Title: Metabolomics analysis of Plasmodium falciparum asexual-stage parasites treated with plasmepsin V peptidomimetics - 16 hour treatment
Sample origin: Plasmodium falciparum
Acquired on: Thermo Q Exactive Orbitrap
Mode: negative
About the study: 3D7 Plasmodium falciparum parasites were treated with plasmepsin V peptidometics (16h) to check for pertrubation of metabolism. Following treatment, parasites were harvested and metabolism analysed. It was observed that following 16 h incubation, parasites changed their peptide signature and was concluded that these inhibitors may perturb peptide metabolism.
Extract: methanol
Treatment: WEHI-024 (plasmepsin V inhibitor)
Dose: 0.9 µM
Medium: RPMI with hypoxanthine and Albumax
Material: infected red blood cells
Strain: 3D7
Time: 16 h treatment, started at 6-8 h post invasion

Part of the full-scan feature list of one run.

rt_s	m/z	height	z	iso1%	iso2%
1776	149.018	6.7e4	-	-	-
1781	119.050	6.0e4	-	-	-
1781	1142.619	5.6e4	-	-	-
1782	188.957	5.3e4	-	-	-
1787	303.909	7.9e4	-	-	-
1788	730.785	5.8e4	-	-	-
1791	630.835	5.3e4	-	-	-
1792	188.922	5.3e4	-	-	-
1795	789.781	5.9e4	-	-	-
1795	811.763	5.4e4	-	-	-
1796	792.246	7.1e4	-	-	-
1797	714.817	6.2e4	-	-	-
1800	705.799	6.9e4	-	-	-
1800	648.119	6.1e4	-	-	-
1800	193.124	5.9e4	-	-	-
1801	599.833	6.1e4	-	-	-
1801	420.877	5.7e4	-	-	-
1805	855.728	6.7e4	-	-	-
1805	866.718	6.6e4	-	-	-
1807	114.936	2.2e5	-	-	-
1808	758.772	9.1e4	-	-	-
1809	1015.676	5.7e4	-	-	-
1809	845.731	5.2e4	-	-	-
1815	754.419	6.6e4	-	-	-
1820	833.744	6.4e4	-	-	-
1820	652.814	5.6e4	-	-	-
1820	188.957	5.3e4	-	-	-
1821	156.943	7.0e4	-	-	-
1821	291.895	6.3e4	-	-	-
1821	222.915	6.1e4	-	-	-
1822	811.762	5.4e4	-	-	-
1824	944.025	6.5e4	-	-	-
1826	719.097	5.5e4	-	-	-
1827	633.299	5.2e4	-	-	-
1829	730.785	7.3e4	-	-	-
1829	979.344	5.5e4	-	-	-
1830	641.825	5.8e4	-	-	-
1831	800.773	6.6e4	-	-	-
1832	966.013	5.6e4	-	-	-
1834	898.210	6.1e4	-	-	-
1835	114.936	2.1e5	-	-	-
1835	325.904	7.2e4	-	-	-
1835	864.734	7.0e4	-	-	-
1835	878.210	6.2e4	-	-	-
1836	284.268	7.0e4	-	-	-
1836	504.860	6.3e4	-	-	-
1838	746.755	6.3e4	-	-	-
1838	633.298	5.8e4	-	-	-
1839	739.262	9.2e4	-	-	-
1839	845.731	5.3e4	-	-	-
1840	652.815	6.8e4	-	-	-
1840	979.344	5.5e4	-	-	-
1840	661.451	5.2e4	-	-	-
1842	822.755	7.3e4	-	-	-
1842	811.763	6.8e4	-	-	-
1842	420.878	6.3e4	-	-	-
1843	747.788	7.1e4	-	-	-
1844	873.382	6.9e4	-	-	-
1844	738.112	6.3e4	-	-	-
1845	188.922	6.6e4	-	-	-
1845	825.230	6.2e4	-	-	-
1845	325.904	5.5e4	-	-	-
1845	100.979	5.2e4	-	-	-
1846	557.842	7.7e4	-	-	-
1846	705.798	7.6e4	-	-	-
1846	730.787	7.0e4	-	-	-
1847	227.202	6.9e4	-	-	-
1847	719.096	5.2e4	-	-	-
1848	931.193	5.7e4	-	-	-
1851	1049.987	6.0e4	-	-	-
1854	1116.640	6.6e4	-	-	-
1855	702.792	7.4e4	-	-	-
1855	683.821	6.2e4	-	-	-
1855	732.429	5.3e4	-	-	-
1856	719.264	1.1e5	-	-	-
1856	792.246	6.3e4	-	-	-
1856	754.419	5.9e4	-	-	-
1857	652.815	8.3e4	-	-	-
1857	984.178	6.5e4	-	-	-
1857	882.782	6.0e4	-	-	-
1858	769.772	7.3e4	-	-	-
1858	114.936	2.0e5	-	-	-
1858	560.818	5.7e4	-	-	-
1861	758.783	9.7e4	-	-	-
1861	633.298	5.4e4	-	-	-
1862	652.790	6.5e4	-	-	-
1862	557.294	5.2e4	-	-	-
1864	716.789	9.0e4	-	-	-
1864	705.799	8.8e4	-	-	-
1865	1089.640	7.8e4	-	-	-
1865	919.700	5.8e4	-	-	-
1866	694.809	9.4e4	-	-	-
1870	580.815	6.2e4	-	-	-
1871	758.779	9.2e4	-	-	-
1871	1049.989	5.2e4	-	-	-
1873	780.762	1.3e5	-	-	-
1873	906.738	5.8e4	-	-	-
1873	730.786	5.6e4	-	-	-
1873	188.906	5.6e4	-	-	-
1874	970.689	9.9e4	-	-	-
1875	758.772	6.1e4	-	-	-
1875	738.114	6.0e4	-	-	-
1875	1071.978	6.0e4	-	-	-
1876	633.298	7.0e4	-	-	-
1877	739.263	9.2e4	-	-	-
1877	864.732	8.9e4	-	-	-
1877	845.229	6.3e4	-	-	-
1877	928.719	5.5e4	-	-	-
1878	207.139	5.7e4	-	-	-
1879	747.788	6.7e4	-	-	-
1880	420.878	7.8e4	-	-	-
1880	599.833	7.7e4	-	-	-
1880	188.968	6.3e4	-	-	-
1880	122.983	6.0e4	-	-	-
1880	188.954	5.4e4	-	-	-
1880	188.916	5.3e4	-	-	-
1880	100.996	5.3e4	-	-	-
1882	931.194	6.1e4	-	-	-
1882	100.979	5.8e4	-	-	-
1883	754.752	6.2e4	-	-	-
1883	714.817	5.9e4	-	-	-
1884	878.711	5.7e4	-	-	-
1884	228.908	5.4e4	-	-	-
1885	114.936	2.1e5	-	-	-
1885	895.369	8.8e4	-	-	-
1885	906.736	8.5e4	-	-	-
1885	825.061	5.7e4	-	-	-
1885	845.731	5.5e4	-	-	-
1885	717.448	5.5e4	-	-	-
1886	188.922	8.2e4	-	-	-
1886	666.781	7.0e4	-	-	-
1886	772.748	7.0e4	-	-	-
1886	121.029	5.6e4	-	-	-
1887	767.751	5.4e4	-	-	-
1888	751.454	6.9e4	-	-	-
1888	122.977	5.2e4	-	-	-
1889	746.754	6.3e4	-	-	-
1890	560.317	8.7e4	-	-	-
1891	666.281	1.2e5	-	-	-
1891	100.993	5.2e4	-	-	-
1893	114.936	2.1e5	-	-	-
1893	1120.631	7.7e4	-	-	-
1895	758.767	8.2e4	-	-	-
1895	652.792	8.1e4	-	-	-
1895	738.114	6.0e4	-	-	-
1895	842.766	5.4e4	-	-	-
1896	1056.651	6.3e4	-	-	-
1896	1037.658	5.7e4	-	-	-
1900	420.877	9.4e4	-	-	-
1900	648.119	7.2e4	-	-	-
1900	630.834	5.6e4	-	-	-
1903	686.781	8.0e4	-	-	-
1903	580.816	5.3e4	-	-	-
1905	1089.637	8.1e4	-	-	-
1906	789.783	5.9e4	-	-	-
1907	792.245	7.2e4	-	-	-
1907	96.970	6.7e4	-	-	-
1908	714.817	5.3e4	-	-	-
1911	898.213	7.7e4	-	-	-
1912	661.453	7.0e4	-	-	-
1912	702.793	6.8e4	-	-	-
1912	838.395	6.1e4	-	-	-
1915	325.904	8.0e4	-	-	-
